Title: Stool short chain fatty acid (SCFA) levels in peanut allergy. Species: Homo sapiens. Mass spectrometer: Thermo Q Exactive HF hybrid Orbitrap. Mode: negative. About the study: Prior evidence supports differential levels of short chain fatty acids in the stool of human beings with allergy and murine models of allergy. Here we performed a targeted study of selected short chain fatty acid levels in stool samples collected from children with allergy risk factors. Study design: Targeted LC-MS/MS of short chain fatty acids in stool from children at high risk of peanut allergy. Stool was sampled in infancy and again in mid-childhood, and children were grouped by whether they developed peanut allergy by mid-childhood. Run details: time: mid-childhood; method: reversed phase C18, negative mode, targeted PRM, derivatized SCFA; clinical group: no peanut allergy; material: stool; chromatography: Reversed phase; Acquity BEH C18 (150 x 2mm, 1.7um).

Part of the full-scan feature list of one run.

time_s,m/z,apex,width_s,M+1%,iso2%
241,158.0715,5.1e4,3,-,-
241,152.0820,4.5e4,5,-,-
241,158.0464,3.9e4,16,-,-
241,156.0558,3.9e4,3,-,-
241,161.0348,3.8e4,3,-,-
241,151.0697,3.8e4,5,-,-
241,185.0828,3.2e4,4,-,-
241,154.0137,2.8e4,3,-,-
241,228.0987,2.7e4,4,-,-
241,222.0881,2.2e4,3,-,-
241,177.0298,2.0e4,7,-,-
241,165.0185,2.0e4,3,-,-
241,238.0831,1.9e4,7,-,-
241,167.0818,1.9e4,4,-,-
241,163.0029,1.8e4,3,-,-
241,191.0171,1.7e4,2,-,-
241,202.0617,1.7e4,6,-,-
241,204.0774,1.7e4,5,-,-
241,175.0506,1.7e4,4,-,-
241,209.0564,1.6e4,4,-,-
241,183.0670,1.5e4,6,-,-
241,220.0724,1.5e4,6,-,-
241,225.0991,1.5e4,4,-,-
241,163.0141,1.5e4,3,-,-
241,179.0707,1.3e4,3,-,-
241,154.9896,3.9e4,21,-,-
241,189.0874,3.5e4,5,-,-
241,186.0434,2.8e4,5,-,-
241,152.0537,2.1e4,3,-,-
241,188.0823,2.0e4,4,-,-
241,188.9486,2.0e4,6,-,-
241,183.0768,1.8e4,9,-,-
241,179.0931,1.7e4,4,-,-
241,177.0662,1.6e4,8,-,-
241,186.0668,1.5e4,3,-,-
241,186.0302,1.5e4,5,-,-
241,188.0936,1.5e4,3,-,-
241,181.0247,1.4e4,4,-,-
241,156.9867,1.3e4,5,-,-
241,227.0671,1.0e4,2,-,-
